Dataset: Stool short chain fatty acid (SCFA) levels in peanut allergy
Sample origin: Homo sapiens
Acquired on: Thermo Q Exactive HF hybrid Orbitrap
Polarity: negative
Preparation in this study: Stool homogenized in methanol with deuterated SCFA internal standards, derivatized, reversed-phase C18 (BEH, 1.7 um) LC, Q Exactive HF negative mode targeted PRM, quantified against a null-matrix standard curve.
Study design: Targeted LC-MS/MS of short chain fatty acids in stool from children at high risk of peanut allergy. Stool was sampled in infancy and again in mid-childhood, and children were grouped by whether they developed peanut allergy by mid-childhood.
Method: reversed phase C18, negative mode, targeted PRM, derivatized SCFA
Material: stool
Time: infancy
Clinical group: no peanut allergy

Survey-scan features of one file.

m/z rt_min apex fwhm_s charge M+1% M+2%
165.0293 6.83 7.3e3 3 - - -
168.9478 6.83 6.7e3 9 - - -
279.1093 6.84 1.3e4 2 - - -
233.0673 6.84 9.7e3 2 - - -
432.8646 6.84 7.0e3 11 - - -
259.1182 6.84 6.5e3 6 - - -
219.9492 6.85 7.4e3 11 - - -
240.9240 6.85 6.3e3 10 - - -
174.9964 6.86 1.7e4 9 - - -
181.0156 6.86 1.1e4 7 - - -
235.9905 6.86 8.6e3 15 - - -
299.1130 6.86 7.6e3 8 - - -
324.9420 6.86 7.3e3 12 - - -
243.0103 6.86 6.5e3 2 - - -
188.0999 6.86 2.1e4 24 - - -
307.8899 6.86 1.1e4 6 - - -
188.8866 6.86 6.4e3 8 - - -
317.9215 6.86 6.3e3 2 - - -
277.0664 6.87 1.4e4 25 - - -
310.9975 6.87 1.0e4 1 - - -
259.0131 6.87 8.8e3 5 - - -
237.9554 6.87 8.4e3 3 - - -
257.0847 6.87 5.7e3 3 - - -
231.1230 6.87 9.9e3 5 - - -
400.9088 6.87 9.6e3 12 - - -
399.9192 6.87 9.6e3 41 - - -
201.9051 6.87 9.1e3 68 - - -
337.8884 6.87 8.6e3 46 - - -
229.1438 6.87 7.7e3 5 - - -
250.1443 6.88 1.4e4 6 - - -
390.8738 6.88 8.8e3 13 - - -
243.0490 6.88 6.7e3 3 - - -
207.0113 6.88 6.0e3 2 - - -
339.9653 6.88 2.1e4 6 - - -
160.9136 6.88 1.6e4 6 - - -
369.1371 6.88 8.8e3 4 - - -
190.8873 6.88 8.4e3 2 - - -
318.9516 6.88 8.1e3 3 - - -
356.9402 6.88 8.0e3 3 - - -
368.9187 6.88 7.2e3 5 - - -
173.0444 6.88 7.0e3 4 - - -
174.9140 6.89 1.8e4 3 - - -
482.1267 6.89 1.6e4 3 - - -
313.9895 6.89 1.5e4 5 - - -
397.1296 6.89 1.2e4 6 - - -
312.0839 6.89 1.1e4 3 - - -
357.1374 6.89 9.5e3 6 - - -
187.9408 6.89 9.0e3 4 - - -
427.0165 6.89 1.8e4 4 - - -
305.0000 6.89 1.4e4 5 - - -
169.0908 6.89 1.3e4 3 - - -
312.9999 6.89 1.2e4 3 - - -
330.1457 6.89 1.1e4 6 - - -
186.1124 6.89 1.1e4 6 - - -
218.9695 6.89 1.1e4 6 - - -
329.1508 6.89 1.0e4 2 - - -
155.8729 6.89 7.1e3 2 - - -
170.0971 6.90 2.2e4 5 - - -
295.0276 6.90 2.2e4 5 - - -
389.0237 6.90 1.6e4 4 - - -
200.1283 6.90 1.4e4 5 - - -
320.8856 6.90 1.2e4 30 - - -
174.9966 6.90 1.9e4 3 - - -
494.0009 6.90 1.6e4 4 - - -
415.9847 6.90 1.5e4 5 - - -
331.0393 6.90 1.3e4 4 - - -
244.9390 6.90 1.3e4 2 - - -
288.9528 6.90 1.2e4 112 - - -
181.0156 6.90 1.2e4 5 - - -
189.0758 6.90 1.0e4 8 - - -
424.9110 6.90 1.0e4 9 - - -
162.0184 6.90 9.6e3 8 - - -
198.9217 6.90 9.4e3 13 - - -
282.9491 6.90 9.3e3 5 - - -
202.9600 6.90 9.2e3 20 - - -
311.0021 6.91 1.9e4 4 - - -
252.0742 6.91 1.8e4 4 - - -
345.1822 6.91 1.8e4 4 - - -
153.0515 6.91 1.8e4 4 - - -
363.8689 6.91 1.3e4 21 - - -
277.0962 6.91 1.2e4 5 - - -
349.0785 6.91 1.2e4 4 - - -
251.1483 6.91 1.1e4 3 - - -
350.9230 6.91 1.1e4 6 - - -
384.8743 6.91 1.0e4 2 - - -
293.0299 6.91 2.0e4 5 - - -
269.1026 6.91 1.8e4 7 - - -
317.8916 6.91 1.7e4 69 - - -
221.9019 6.91 1.6e4 4 - - -
317.0240 6.91 1.3e4 4 - - -
292.9862 6.91 1.2e4 23 - - -
251.0070 6.91 9.8e3 4 - - -
154.9892 6.91 8.5e3 65 - - -
343.0613 6.91 8.4e3 2 - - -
460.1573 6.92 1.7e4 3 - - -
174.9142 6.92 1.6e4 1 - - -
346.0442 6.92 1.5e4 3 - - -
211.0907 6.92 1.4e4 3 - - -
284.9241 6.92 1.3e4 135 - - -
314.9235 6.92 1.3e4 6 - - -
210.9828 6.92 1.1e4 16 - - -
183.1015 6.92 1.0e4 37 - - -
403.8778 6.92 9.8e3 3 - - -
345.8635 6.92 8.2e3 4 - - -
286.9693 6.92 1.2e4 21 - - -
424.0183 6.92 1.2e4 4 - - -
325.9005 6.92 1.1e4 69 - - -
168.9475 6.92 9.3e3 5 - - -
358.8603 6.93 1.4e4 35 - - -
424.0605 6.93 1.1e4 3 - - -
216.8978 6.93 9.8e3 31 - - -
313.0286 6.93 8.9e3 2 - - -
174.9137 6.93 1.8e4 8 - - -
245.0460 6.93 1.3e4 3 - - -
180.9292 6.93 1.3e4 9 - - -
176.8162 6.93 1.3e4 11 - - -
255.0326 6.93 1.2e4 3 - - -
225.1124 6.93 1.0e4 5 - - -
351.9005 6.93 9.7e3 17 - - -
231.1230 6.93 9.7e3 11 - - -
437.8477 6.93 9.6e3 5 - - -
186.1125 6.93 9.3e3 6 - - -
155.1429 6.93 8.0e3 2 - - -
360.8572 6.93 7.6e3 1 - - -
322.8862 6.94 1.3e4 67 - - -
152.0452 6.94 1.2e4 3 - - -
204.9013 6.94 7.5e3 2 - - -
317.0612 6.94 2.0e4 27 - - -
231.0867 6.94 2.0e4 35 - - -
218.3202 6.94 1.3e4 1 - - -
235.8612 6.94 9.5e3 4 - - -
385.1322 6.94 7.9e3 9 - - -
272.0650 6.94 6.6e3 3 - - -
352.9945 6.95 2.3e4 4 - - -
245.1598 6.95 1.7e4 2 - - -
316.8868 6.95 1.3e4 11 - - -
330.1457 6.95 1.2e4 6 - - -
430.8598 6.95 1.1e4 34 - - -
154.9949 6.95 9.5e3 27 - - -
183.9135 6.95 9.0e3 4 - - -
218.9572 6.95 7.3e3 4 - - -
180.9115 6.95 6.6e3 6 - - -
199.0012 6.95 6.0e3 1 - - -
249.9181 6.95 5.9e3 4 - - -
332.9370 6.95 1.7e4 4 - - -
287.9984 6.95 1.1e4 3 - - -
306.0396 6.95 1.1e4 4 - - -
342.9657 6.95 1.1e4 3 - - -
203.2176 6.95 1.0e4 1 - - -
229.1438 6.95 9.2e3 6 - - -
174.0009 6.95 8.5e3 65 - - -
216.9276 6.95 8.4e3 37 - - -
225.9149 6.95 7.2e3 10 - - -
159.8926 6.95 5.7e3 2 - - -
453.1288 6.96 1.9e4 3 - - -
417.1523 6.96 1.6e4 3 - - -
209.9345 6.96 8.6e3 43 - - -
286.9077 6.96 8.5e3 64 - - -
239.9343 6.96 7.8e3 65 - - -
452.8712 6.96 6.2e3 12 - - -
309.0409 6.96 2.0e4 22 - - -
223.9013 6.96 1.1e4 16 - - -
187.0601 6.96 8.7e3 5 - - -
385.8792 6.97 1.2e4 35 - - -
305.9171 6.97 1.1e4 6 - - -
334.9340 6.97 1.0e4 2 - - -
444.8903 6.97 9.2e3 3 - - -
377.8663 6.97 8.3e3 65 - - -
233.9462 6.97 8.1e3 65 - - -
298.0830 6.97 6.8e3 10 - - -
174.9146 6.97 1.3e4 2 - - -
197.0809 6.97 1.1e4 44 - - -
283.0641 6.97 8.9e3 21 - - -
166.9421 6.97 7.5e3 14 - - -
282.9491 6.97 6.7e3 1 - - -
373.1321 6.97 6.0e3 6 - - -
238.8892 6.98 7.5e3 34 - - -
185.9150 6.98 7.3e3 15 - - -
319.8886 6.98 6.9e3 1 - - -
365.1397 6.98 5.9e3 1 - - -
387.8757 6.98 6.0e3 8 - - -
397.1296 6.99 8.2e3 4 - - -
187.9408 6.99 7.6e3 11 - - -
215.0665 6.99 7.6e3 16 - - -
315.0903 6.99 9.4e3 4 - - -
274.9598 6.99 6.9e3 5 - - -
366.9300 6.99 6.5e3 2 - - -
196.9209 6.99 6.0e3 3 - - -
384.0808 7.01 1.6e4 3 - - -
379.0890 7.01 1.4e4 3 - - -
181.0155 7.01 1.0e4 5 - - -
210.9490 7.01 7.6e3 57 - - -
279.9541 7.01 7.3e3 3 - - -
271.1183 7.01 1.4e4 22 - - -
352.0700 7.01 1.0e4 2 - - -
287.9052 7.01 7.9e3 3 - - -
296.0827 7.01 5.8e3 2 - - -
213.0548 7.02 1.1e4 3 - - -
335.1495 7.02 8.5e3 10 - - -
285.1339 7.02 6.2e3 2 - - -
263.8889 7.02 6.1e3 7 - - -
160.8408 7.02 1.2e4 49 - - -
209.9181 7.02 6.5e3 14 - - -
398.8859 7.02 6.4e3 7 - - -
365.0670 7.02 6.1e3 7 - - -
249.0738 7.03 2.1e4 27 - - -
240.9241 7.03 6.6e3 4 - - -
433.8361 7.03 5.7e3 3 - - -
411.8540 7.03 6.3e3 3 - - -
176.8830 7.04 6.3e3 1 - - -
160.9141 7.04 1.3e4 4 - - -
312.8844 7.04 8.0e3 16 - - -
392.1823 7.05 1.4e4 2 - - -
222.9054 7.05 1.1e4 48 - - -
399.9192 7.05 8.6e3 36 - - -
432.8645 7.05 7.6e3 6 - - -
183.9135 7.05 7.6e3 3 - - -
227.0529 7.05 6.6e3 2 - - -
343.8930 7.05 6.5e3 21 - - -
366.9301 7.05 5.8e3 4 - - -
309.8695 7.05 9.8e3 43 - - -
190.8873 7.05 7.1e3 10 - - -
219.9493 7.05 6.8e3 2 - - -
155.8729 7.05 6.1e3 3 - - -
442.1474 7.06 1.0e4 3 - - -
217.1073 7.06 6.9e3 9 - - -
311.0445 7.06 6.9e3 7 - - -
294.0727 7.06 8.1e3 2 - - -
369.8604 7.06 6.3e3 10 - - -
180.9300 7.07 6.8e3 1 - - -
279.9541 7.07 6.6e3 3 - - -
307.8898 7.07 9.0e3 21 - - -
269.0848 7.07 7.5e3 14 - - -
174.9957 7.08 1.7e4 14 - - -
187.8725 7.08 1.1e4 61 - - -
167.8355 7.08 9.9e3 61 - - -
201.0758 7.08 7.4e3 41 - - -
235.9894 7.08 7.4e3 13 - - -
175.0600 7.08 6.4e3 23 - - -
236.9357 7.08 5.9e3 4 - - -
249.9181 7.08 5.9e3 4 - - -
315.8768 7.08 5.7e3 2 - - -
400.9088 7.08 8.3e3 61 - - -
174.9151 7.08 7.5e3 1 - - -
247.8895 7.08 7.5e3 16 - - -
168.9477 7.08 7.2e3 29 - - -
187.0601 7.08 6.6e3 14 - - -
384.8620 7.08 6.2e3 8 - - -
287.9051 7.08 6.0e3 3 - - -
163.0388 7.08 5.7e3 5 - - -
255.1232 7.08 1.0e4 23 - - -
198.9217 7.08 7.0e3 6 - - -
322.8925 7.08 6.3e3 3 - - -
241.0686 7.08 5.9e3 6 - - -
160.9141 7.09 1.4e4 4 - - -
317.0966 7.09 9.9e3 2 - - -
352.0700 7.09 9.7e3 3 - - -
379.0891 7.09 8.5e3 2 - - -
219.8618 7.09 7.9e3 19 - - -
272.8893 7.09 6.6e3 7 - - -
245.8924 7.09 5.8e3 2 - - -
287.0439 7.09 1.7e4 3 - - -
209.0116 7.09 7.3e3 8 - - -
384.0808 7.09 6.4e3 2 - - -
241.0383 7.10 1.0e4 2 - - -
392.8692 7.10 9.7e3 66 - - -
313.8800 7.10 7.7e3 13 - - -
444.8904 7.10 7.2e3 10 - - -
183.9134 7.10 7.0e3 9 - - -
367.9059 7.10 6.1e3 8 - - -
160.8915 7.10 6.8e3 14 - - -
264.9280 7.10 6.7e3 5 - - -
243.0491 7.10 6.4e3 16 - - -
356.9402 7.10 6.3e3 14 - - -
196.9209 7.10 6.1e3 10 - - -
154.0133 7.10 6.0e3 7 - - -
189.8696 7.11 7.8e3 38 - - -
159.9640 7.11 7.6e3 7 - - -
273.1339 7.11 6.8e3 5 - - -
267.8474 7.11 1.3e4 67 - - -
251.0894 7.11 6.2e3 6 - - -
426.8476 7.12 5.8e3 8 - - -
319.8886 7.12 8.0e3 9 - - -
204.9657 7.12 7.5e3 3 - - -
165.9294 7.12 7.3e3 11 - - -
251.9014 7.12 6.5e3 4 - - -
295.8812 7.12 5.8e3 8 - - -
242.0567 7.13 1.7e4 23 - - -
255.8214 7.13 1.4e4 65 - - -
181.9308 7.13 7.6e3 58 - - -
373.1685 7.13 6.5e3 19 - - -
240.9241 7.13 6.3e3 12 - - -
432.8646 7.13 6.1e3 2 - - -
172.8668 7.13 5.9e3 3 - - -
424.9110 7.13 5.8e3 9 - - -
219.9492 7.13 6.3e3 5 - - -
243.0867 7.14 6.9e3 35 - - -
488.8281 7.14 5.7e3 4 - - -
160.9141 7.14 1.3e4 4 - - -
242.8743 7.14 7.6e3 13 - - -
372.0144 7.14 6.2e3 2 - - -
387.1479 7.15 9.0e3 65 - - -
215.0090 7.16 2.2e4 2 - - -
381.0281 7.16 1.0e4 2 - - -
210.9827 7.16 7.2e3 15 - - -
289.8897 7.17 5.8e3 6 - - -
189.0758 7.17 6.0e3 6 - - -
176.8162 7.17 5.9e3 4 - - -
170.8321 7.18 8.7e3 57 - - -
393.8931 7.18 6.5e3 2 - - -
225.9149 7.18 6.3e3 10 - - -
384.8931 7.18 6.0e3 3 - - -
243.0101 7.18 5.7e3 6 - - -
344.1248 7.18 9.9e3 32 - - -
244.9389 7.18 7.9e3 8 - - -
249.9181 7.18 5.8e3 6 - - -
284.8857 7.19 7.8e3 43 - - -
341.0886 7.19 1.0e4 2 - - -
311.0445 7.19 8.0e3 15 - - -
169.8325 7.19 7.3e3 26 - - -
437.8477 7.19 7.1e3 24 - - -
312.9348 7.19 6.8e3 22 - - -
160.9140 7.20 1.3e4 2 - - -
403.8778 7.20 7.6e3 44 - - -
202.9600 7.20 7.1e3 6 - - -
187.0133 7.20 6.7e3 7 - - -
337.8884 7.20 6.5e3 20 - - -
344.1612 7.20 6.5e3 11 - - -
387.8756 7.20 5.9e3 19 - - -
288.8582 7.20 5.8e3 5 - - -
180.0404 7.20 2.1e4 3 - - -
444.8904 7.20 8.3e3 28 - - -
285.1339 7.20 6.5e3 7 - - -
426.8476 7.20 6.2e3 9 - - -
452.8712 7.21 7.1e3 5 - - -
259.9088 7.21 7.3e3 7 - - -
274.9598 7.21 5.9e3 7 - - -
164.0453 7.22 6.4e3 21 - - -
200.9395 7.22 5.8e3 2 - - -
233.9175 7.22 5.7e3 3 - - -
190.8873 7.23 7.3e3 13 - - -
317.0884 7.23 7.2e3 2 - - -
411.1090 7.24 7.8e3 15 - - -
171.9399 7.24 7.2e3 32 - - -
242.8746 7.24 6.6e3 4 - - -
346.0441 7.24 1.2e4 2 - - -
162.0838 7.24 7.0e3 2 - - -
209.0116 7.24 6.2e3 15 - - -
159.8926 7.24 6.1e3 9 - - -
295.8811 7.24 5.8e3 5 - - -
166.9421 7.24 5.8e3 5 - - -
310.0675 7.25 1.8e4 2 - - -
236.0669 7.25 1.7e4 3 - - -
160.9141 7.25 1.4e4 3 - - -
165.9294 7.25 8.5e3 9 - - -
209.1848 7.25 7.9e3 2 - - -
373.0631 7.26 8.9e3 2 - - -
356.1205 7.26 6.4e3 2 - - -
384.8929 7.26 5.9e3 3 - - -
411.8542 7.26 6.9e3 18 - - -
313.8800 7.26 6.0e3 6 - - -
293.1250 7.27 1.6e4 3 - - -
160.9141 7.27 1.4e4 3 - - -
318.9514 7.27 5.8e3 1 - - -
237.9554 7.28 6.0e3 3 - - -
315.8769 7.28 5.7e3 4 - - -
217.1073 7.28 6.4e3 6 - - -
218.9695 7.29 9.3e3 31 - - -
345.1701 7.29 7.2e3 6 - - -
151.0387 7.29 6.8e3 7 - - -
214.1439 7.29 1.4e4 12 - - -
257.8185 7.29 1.3e4 63 - - -
285.0506 7.29 1.1e4 33 - - -
324.9419 7.29 7.2e3 11 - - -
227.0529 7.29 6.8e3 13 - - -
152.8824 7.29 5.9e3 2 - - -
254.9050 7.30 7.0e3 3 - - -
273.0975 7.30 5.7e3 2 - - -
176.8161 7.30 5.7e3 8 - - -
182.0639 7.30 2.3e4 3 - - -
300.0986 7.30 8.4e3 23 - - -
362.8744 7.31 1.4e4 66 - - -
334.0651 7.31 7.7e3 2 - - -
369.1371 7.31 6.5e3 13 - - -
187.0601 7.31 6.5e3 17 - - -
310.1562 7.31 1.1e4 4 - - -
311.0954 7.31 9.0e3 31 - - -
304.0514 7.31 7.6e3 4 - - -
187.0132 7.31 7.1e3 30 - - -
213.0371 7.31 5.7e3 2 - - -
362.9681 7.32 9.3e3 3 - - -
169.0494 7.32 7.6e3 39 - - -
236.1032 7.32 6.0e3 5 - - -
200.9395 7.32 5.9e3 5 - - -
160.9140 7.32 1.3e4 2 - - -
321.0772 7.32 8.1e3 25 - - -
263.8888 7.32 6.5e3 13 - - -
398.8858 7.32 5.7e3 6 - - -
179.0451 7.33 2.2e4 3 - - -
295.8811 7.33 7.3e3 27 - - -
